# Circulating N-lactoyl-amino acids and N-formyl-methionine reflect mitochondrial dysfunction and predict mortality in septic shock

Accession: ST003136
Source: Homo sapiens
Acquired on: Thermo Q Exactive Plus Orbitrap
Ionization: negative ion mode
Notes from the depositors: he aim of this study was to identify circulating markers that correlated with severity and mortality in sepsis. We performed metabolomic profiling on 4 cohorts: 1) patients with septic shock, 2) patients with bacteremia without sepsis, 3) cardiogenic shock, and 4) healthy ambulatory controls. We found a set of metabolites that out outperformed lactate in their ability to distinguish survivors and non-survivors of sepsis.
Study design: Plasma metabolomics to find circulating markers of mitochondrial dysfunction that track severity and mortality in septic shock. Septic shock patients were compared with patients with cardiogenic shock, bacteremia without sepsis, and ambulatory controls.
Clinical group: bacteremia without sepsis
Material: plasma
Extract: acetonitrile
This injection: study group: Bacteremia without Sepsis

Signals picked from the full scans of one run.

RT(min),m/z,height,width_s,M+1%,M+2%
4.54,304.044,1.0e5,7,-,-
4.54,300.112,9.9e4,5,-,-
4.54,306.041,3.1e4,6,-,-
4.54,134.865,2.1e4,22,-,-
4.54,126.056,1.9e4,16,-,-
4.56,138.017,5.9e5,5,-,-
4.56,287.068,4.3e5,5,-,-
4.56,173.994,4.2e5,5,-,-
4.56,198.038,4.0e5,6,-,-
4.56,84.951,3.9e5,23,-,-
4.56,220.020,3.4e5,5,-,-
4.56,150.040,3.0e5,10,-,-
4.56,142.051,2.5e5,9,-,-
4.56,337.125,2.5e5,5,-,-
4.56,201.013,1.9e5,5,-,-
4.56,175.991,1.3e5,5,-,-
4.56,100.041,9.9e4,13,-,-
4.56,302.024,9.7e4,5,-,-
4.56,195.976,8.8e4,5,-,-
4.56,280.041,7.4e4,5,-,-
4.56,156.028,6.6e4,5,-,-
4.56,260.013,6.5e4,4,-,-
4.56,178.010,6.4e4,5,-,-
4.56,312.050,4.4e4,6,-,-
4.56,384.027,3.8e4,5,-,-
4.56,236.953,3.8e4,21,-,-
4.58,230.047,3.8e5,7,8,-
4.58,206.002,2.7e5,7,-,-
4.58,188.036,2.5e5,9,-,-
4.58,319.077,2.1e5,7,-,-
4.58,233.021,1.7e5,7,-,-
4.58,258.075,1.4e5,6,-,-
4.58,207.999,1.0e5,7,-,-
4.58,145.014,1.0e5,15,-,-
4.58,100.004,7.7e4,57,-,-
4.58,270.039,7.2e4,7,-,-
4.58,76.012,6.5e4,6,-,-
4.58,194.046,6.1e4,10,-,-
4.58,232.026,5.7e4,7,-,-
4.58,352.043,3.4e4,5,-,-
4.58,213.031,3.3e4,6,-,-
4.60,144.030,6.4e5,10,6,-
4.60,126.020,4.8e5,11,5,-
4.60,172.958,3.1e5,21,-,-
4.60,222.135,3.1e5,18,-,-
4.60,305.023,1.1e5,18,-,-
4.60,302.661,1.0e5,5,32,-
4.60,282.005,8.9e4,9,-,-
4.60,222.098,8.7e4,7,-,-
4.60,345.016,7.7e4,20,-,-
4.60,196.983,4.8e4,22,-,-
4.60,141.011,4.7e4,25,-,-
4.60,340.125,3.5e4,11,-,-
4.60,384.103,3.4e4,17,-,-
4.60,365.120,3.3e4,7,-,-
4.60,394.053,2.9e4,5,-,-
4.60,128.045,2.6e4,17,-,-
4.60,336.011,2.5e4,5,-,-
4.62,181.009,5.7e5,26,-,-
4.62,263.012,1.7e5,20,-,-
4.62,322.009,9.9e4,10,-,-
4.62,262.955,9.2e4,23,-,-
4.62,171.041,8.2e4,6,-,-
4.62,211.001,6.8e4,4,-,-
4.62,303.669,6.7e4,5,-,-
4.62,410.988,5.2e4,7,-,-
4.62,154.947,4.5e4,27,-,-
4.62,232.979,3.1e4,17,-,-
4.62,371.149,2.7e4,5,-,-
4.62,147.066,2.4e4,5,-,-
4.62,174.955,2.4e4,16,-,-
4.62,159.066,2.0e4,15,-,-
4.64,103.004,6.7e5,11,-,-
4.64,139.026,5.9e5,6,-,-
4.64,151.007,5.0e5,10,6,-
4.64,369.134,3.2e5,10,17,-
4.64,199.059,2.4e5,12,-,-
4.64,156.053,2.0e5,11,-,-
4.64,157.025,1.8e5,5,-,-
4.64,113.036,9.8e4,9,-,-
4.64,244.032,9.6e4,5,-,-
4.64,286.079,9.4e4,5,-,-
4.64,87.020,9.2e4,19,-,-
4.64,82.030,8.5e4,10,-,-
4.64,196.994,8.0e4,11,-,-
4.64,76.970,5.5e4,9,-,-
4.64,113.061,4.3e4,11,-,-
4.64,187.109,3.9e4,12,-,-
4.64,193.035,3.2e4,11,-,-
4.64,278.987,2.9e4,21,-,-
4.64,157.062,2.8e4,33,-,-
4.64,113.047,2.6e4,10,-,-
4.64,132.997,1.9e4,5,-,-
4.66,99.007,6.7e5,18,-,-
4.66,246.981,3.6e5,21,-,-
4.66,94.981,3.6e5,9,-,-
4.66,173.057,2.5e5,10,-,-
4.66,100.986,2.0e5,17,-,-
4.66,296.099,1.6e5,6,-,-
4.66,102.056,1.4e5,6,-,-
4.66,334.127,1.3e5,5,-,-
4.66,182.989,1.3e5,6,-,-
4.66,178.072,1.3e5,5,-,-
4.66,164.978,1.1e5,9,-,-
4.66,326.125,1.1e5,6,-,-
4.66,198.114,9.9e4,6,-,-
4.66,332.145,9.7e4,6,-,-
4.66,145.062,9.3e4,5,-,-
4.66,142.996,8.2e4,6,-,-
4.66,283.030,7.0e4,5,-,-
4.66,192.088,6.4e4,5,-,-
4.66,152.048,5.0e4,10,-,-
4.66,144.975,4.9e4,9,-,-
4.66,132.030,4.9e4,12,-,-
4.66,127.051,4.5e4,9,-,-
4.66,128.010,3.1e4,11,-,-
4.66,80.012,3.1e4,32,-,-
4.66,140.994,3.0e4,6,-,-
4.66,118.952,2.9e4,18,-,-
4.66,209.067,2.6e4,7,-,-
4.66,161.039,2.5e4,5,-,-
4.66,114.980,2.4e4,22,-,-
4.66,324.094,2.2e4,5,-,-
4.66,232.073,2.0e4,7,-,-
4.66,122.968,2.0e4,6,-,-
4.66,120.020,1.9e4,8,-,-
4.68,148.040,8.8e4,13,-,-
4.68,227.005,3.7e4,28,-,-
4.68,158.912,2.1e4,10,-,-
4.70,239.991,5.7e5,12,-,-
4.70,96.970,4.6e5,5,-,-
4.70,221.053,2.6e5,7,-,-
4.70,208.935,1.7e5,5,-,-
4.70,241.988,1.7e5,11,-,-
4.70,221.951,1.6e5,5,-,-
4.70,213.113,1.3e5,5,-,-
4.70,223.050,7.0e4,8,-,-
4.70,210.932,6.9e4,5,-,-
4.70,321.994,6.5e4,4,-,-
4.72,103.004,6.8e5,18,-,-
4.72,286.017,2.1e5,8,-,-
4.72,266.014,2.0e5,6,-,-
4.72,244.006,1.8e5,6,-,-
4.72,368.020,1.2e5,5,-,-
4.72,226.058,9.7e4,12,-,-
4.72,173.093,8.8e4,10,-,-
4.72,225.996,8.4e4,6,-,-
4.72,346.038,7.8e4,22,-,-
4.72,426.972,7.4e4,11,-,-
4.72,198.001,7.2e4,6,-,-
4.72,269.060,6.3e4,8,-,-
4.72,106.986,3.8e4,5,-,-
4.72,301.991,3.4e4,7,-,-
4.72,156.005,2.5e4,28,-,-
4.74,311.666,1.6e5,6,41,-
4.74,469.056,1.6e5,8,-,-
4.74,403.122,1.2e5,6,-,-
4.74,336.657,6.6e4,8,-,-
4.74,428.041,4.6e4,7,-,-
4.74,378.081,4.0e4,7,-,-
4.74,142.087,3.7e4,6,-,-
4.74,674.077,2.2e4,5,-,-
4.76,561.120,2.0e5,6,23,-
4.76,409.035,1.8e5,8,-,-
4.76,182.112,1.8e5,6,-,-
4.76,267.010,1.1e5,7,-,-
4.76,504.132,1.1e5,6,-,-
4.76,766.141,9.0e4,5,-,-
4.76,199.098,8.7e4,6,-,-
4.76,467.091,7.5e4,6,-,-
4.76,344.073,6.4e4,8,-,-
4.76,238.025,5.7e4,9,-,-
4.76,201.113,5.4e4,5,-,-
4.76,141.011,4.8e4,35,-,-
4.76,284.051,4.7e4,6,-,-
4.76,624.339,4.3e4,5,-,-
4.76,278.044,3.8e4,5,-,-
4.76,136.991,3.3e4,42,-,-
4.76,181.000,3.3e4,12,-,-
4.76,151.040,2.6e4,25,-,-
4.78,103.004,6.6e5,7,-,-
4.78,385.088,5.9e5,7,16,-
4.78,468.171,4.1e5,6,-,-
4.78,262.070,3.9e5,7,15,-
4.78,403.027,3.1e5,7,16,-
4.78,111.031,3.1e5,8,-,-
4.78,797.095,2.7e5,5,25,-
4.78,214.102,2.7e5,5,-,-
4.78,122.000,2.6e5,8,-,-
4.78,112.015,2.6e5,9,-,-
4.78,608.048,2.2e5,6,-,-
4.78,105.047,2.1e5,12,-,-
4.78,590.109,1.8e5,7,31,-
4.78,673.192,1.4e5,6,-,-
4.78,166.003,1.3e5,7,-,-
4.78,322.065,1.3e5,6,-,-
4.78,202.049,9.9e4,7,-,-
4.78,163.040,9.1e4,6,-,-
4.78,383.123,8.2e4,7,-,-
4.78,401.062,7.6e4,6,-,-
